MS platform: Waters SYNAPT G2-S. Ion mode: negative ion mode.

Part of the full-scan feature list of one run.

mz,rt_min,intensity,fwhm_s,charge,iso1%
272.059,2.10,4.5e4,3,-,-
163.040,2.10,1.7e4,4,1,9
293.123,2.10,1.3e4,5,1,14
333.027,2.10,7.6e3,4,-,-
293.015,2.10,6.7e3,8,-,-
292.084,2.10,5.3e3,4,-,-
119.051,2.10,4.2e3,5,-,-
273.006,2.12,1.3e5,4,1,9
408.088,2.12,8.6e4,3,-,-
158.082,2.12,5.3e4,4,1,7
275.022,2.12,4.2e4,5,1,9
341.086,2.12,2.7e4,5,1,15
193.050,2.12,2.6e4,5,-,-
206.045,2.12,8.8e3,6,-,-
162.056,2.12,6.7e3,4,-,-
598.079,2.12,5.0e3,3,-,-
175.061,2.13,7.8e4,4,-,-
233.012,2.13,5.3e3,5,-,-
313.085,2.15,3.0e4,3,-,-
258.991,2.15,2.4e4,7,1,10
455.065,2.15,8.4e3,5,-,-
153.019,2.15,6.6e3,3,-,-
179.034,2.15,5.2e3,8,-,-
433.111,2.15,4.6e3,5,-,-
172.991,2.17,3.2e5,6,1,5
443.164,2.17,7.6e4,4,-,-
294.100,2.17,1.5e4,3,-,-
281.113,2.17,1.4e4,3,-,-
617.160,2.17,1.2e4,3,-,-
220.061,2.17,7.7e3,4,-,-
255.088,2.17,4.0e3,3,-,-
387.163,2.19,1.2e5,5,1,15
252.087,2.19,5.3e4,5,1,11
375.128,2.19,1.1e4,5,1,21
457.179,2.19,5.6e3,3,1,24
415.157,2.19,3.5e3,7,-,-
305.069,2.20,2.8e4,5,1,13
239.996,2.20,2.3e4,9,1,9
160.040,2.20,1.5e4,9,1,9
158.082,2.20,1.3e4,4,-,-
159.066,2.20,8.0e3,4,-,-
403.194,2.20,7.0e3,5,1,22
230.103,2.20,6.6e3,5,-,-
339.110,2.20,3.8e3,4,-,-
135.045,2.20,3.6e3,14,-,-
178.087,2.20,3.4e3,5,-,-
308.097,2.23,7.6e4,4,1,10
261.087,2.23,1.3e4,5,-,-
363.163,2.23,1.1e4,4,1,17
380.060,2.23,1.0e4,12,1,16
463.085,2.23,7.1e3,4,-,-
203.001,2.23,6.0e3,5,1,9
188.092,2.23,3.8e3,5,-,-
338.086,2.25,1.0e5,3,1,14
401.154,2.25,5.3e4,3,-,-
215.001,2.25,1.3e4,9,1,11
389.179,2.25,1.0e4,3,1,18
234.080,2.25,9.9e3,4,-,-
513.009,2.25,9.0e3,6,1,23
162.056,2.25,8.8e3,3,-,-
193.035,2.25,6.6e3,5,-,-
485.108,2.25,5.1e3,5,-,-
327.106,2.25,4.9e3,5,1,14
431.189,2.27,1.5e4,4,-,-
266.993,2.27,1.1e4,6,1,12
245.012,2.28,8.6e5,9,1,7
364.138,2.28,3.7e4,4,-,-
269.113,2.28,3.3e4,3,-,-
165.055,2.28,2.1e4,10,1,9
399.163,2.28,1.7e4,5,1,19
210.076,2.28,1.0e4,7,-,-
402.178,2.28,6.5e3,8,-,-
287.123,2.28,5.7e3,3,-,-
178.051,2.30,6.7e5,4,1,7
429.079,2.30,3.9e5,3,1,18
859.163,2.30,1.4e5,3,-,-
253.050,2.30,1.3e5,3,1,11
404.190,2.30,1.3e5,3,1,16
134.061,2.30,1.2e5,4,-,-
175.024,2.30,2.5e4,5,1,6
319.138,2.30,2.4e4,4,1,13
113.024,2.30,1.3e4,4,-,-
415.158,2.30,6.8e3,4,1,23
445.074,2.30,4.6e3,6,-,-
250.071,2.30,4.2e3,5,-,-
121.066,2.30,4.0e3,11,-,-
642.085,2.32,2.8e4,4,1,26
222.080,2.32,7.0e3,3,-,-
675.095,2.32,5.2e3,4,1,34
132.045,2.32,4.5e3,19,1,9
212.002,2.33,6.6e5,18,1,6
295.128,2.33,1.7e5,4,1,11
401.178,2.33,2.1e4,4,-,-
273.090,2.33,4.7e3,4,-,-
387.163,2.35,1.9e4,3,-,-
332.079,2.35,1.6e4,3,-,-
480.000,2.35,1.0e4,20,1,22
446.990,2.35,8.8e3,15,1,18
287.022,2.35,8.7e3,6,-,-
460.092,2.35,4.6e3,3,-,-
